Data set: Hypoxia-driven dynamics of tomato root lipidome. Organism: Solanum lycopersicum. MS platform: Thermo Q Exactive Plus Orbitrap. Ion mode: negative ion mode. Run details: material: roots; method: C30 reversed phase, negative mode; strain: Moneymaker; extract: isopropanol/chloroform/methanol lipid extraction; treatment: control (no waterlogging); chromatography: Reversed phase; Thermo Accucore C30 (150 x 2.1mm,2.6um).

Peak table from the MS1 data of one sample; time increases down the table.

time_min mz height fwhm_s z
23.97 100.9245 5.0e5 24 1
23.97 219.8782 3.7e5 23 -
23.97 145.9301 2.9e5 26 -
23.97 597.1886 1.3e5 24 -
24.00 845.6513 3.5e5 10 1
24.00 228.9054 2.7e5 23 -
24.00 131.9144 2.3e5 24 -
24.00 940.7017 2.0e5 10 1
24.00 909.6834 1.6e5 8 1
24.00 188.8870 1.6e5 23 -
24.00 199.8504 1.4e5 21 1
24.00 115.9149 1.2e5 23 -
24.00 335.8562 9.9e4 19 -
24.00 439.0517 9.6e4 16 -
24.00 303.8986 9.4e4 19 -
24.00 437.2058 8.3e4 19 -
24.00 294.9504 8.3e4 19 -
24.03 258.9008 8.6e5 21 -
24.03 114.9327 6.6e5 16 -
24.03 742.6571 5.6e5 8 1
24.03 200.8583 5.0e5 23 -
24.03 117.9177 4.6e5 6 -
24.03 146.9222 4.2e5 10 -
24.03 160.9174 3.8e5 23 -
24.03 130.9277 3.0e5 18 -
24.03 190.8876 2.4e5 23 -
24.03 224.8799 2.3e5 23 -
24.03 184.8890 1.6e5 23 -
24.03 212.8491 1.0e5 23 -
24.03 170.8323 9.8e4 19 -
24.03 677.5516 9.2e4 6 -
24.03 274.8958 8.9e4 11 -
24.03 509.4938 8.0e4 23 1
24.06 133.9224 6.7e5 16 -
24.06 142.9278 4.9e5 24 -
24.06 138.0185 3.4e5 663 -
24.06 216.8792 3.3e5 23 -
24.06 189.9204 3.1e5 26 -
24.06 218.8775 2.2e5 23 -
24.06 336.8557 2.0e5 19 1
24.06 157.9000 1.9e5 23 -
24.06 341.8574 1.6e5 27 -
24.06 342.8549 1.6e5 24 -
24.06 334.8548 1.6e5 23 -
24.06 189.8882 1.4e5 21 -
24.06 333.8560 1.4e5 21 -
24.06 201.8584 1.2e5 23 -
24.06 158.9816 1.2e5 23 -
24.06 330.8570 1.2e5 19 -
24.06 128.9273 1.1e5 23 -
24.06 115.8792 1.1e5 16 -
24.06 822.6448 9.5e4 15 -
24.06 180.9724 9.5e4 23 -
24.06 158.9099 9.3e4 18 -
24.06 280.8984 8.8e4 21 -
24.06 179.0277 8.1e4 29 -
24.06 288.8651 7.9e4 24 -
24.08 134.8934 8.7e5 18 -
24.08 113.9249 8.5e5 13 -
24.08 118.9229 6.8e5 24 -
24.08 882.6612 3.4e5 6 -
24.08 213.9102 3.1e5 23 1
24.08 136.8904 2.7e5 23 -
24.08 236.0826 2.4e5 439 1
24.08 176.9124 1.8e5 21 -
24.08 156.8939 1.6e5 23 -
24.08 926.7111 1.5e5 8 1
24.08 192.8897 1.2e5 23 -
24.08 290.8657 1.2e5 24 -
24.08 407.1688 1.1e5 21 -
24.08 328.0582 1.0e5 24 -
24.08 160.9901 9.8e4 23 -
24.08 727.6109 9.0e4 6 -
24.08 119.9230 8.6e4 21 -
24.08 190.8797 8.0e4 18 -
24.08 210.8483 7.9e4 23 -
24.11 222.8778 5.2e5 23 -
24.11 226.9781 4.8e5 19 -
24.11 220.8771 3.9e5 23 -
24.11 814.6333 2.6e5 8 1
24.11 248.9604 2.6e5 11 -
24.11 221.8784 2.3e5 23 -
24.11 162.8924 2.2e5 23 -
24.11 187.8880 1.8e5 23 -
24.11 210.9159 1.7e5 23 -
24.11 159.8929 1.5e5 23 -
24.11 101.9227 1.4e5 24 -
24.11 115.9228 9.6e4 23 -
24.14 239.0595 3.8e5 10 -
24.14 313.0787 2.9e5 10 1
24.14 165.0399 2.7e5 10 -
24.14 223.0280 1.6e5 8 -
24.14 708.6496 1.6e5 6 1
24.14 966.7538 1.5e5 6 1
24.14 196.8783 9.3e4 21 -
24.14 416.2278 9.1e4 27 -
24.14 214.9088 9.0e4 23 -
24.16 868.6344 1.0e5 13 1
24.19 148.9177 2.1e5 373 -
24.19 912.7148 9.7e4 13 1
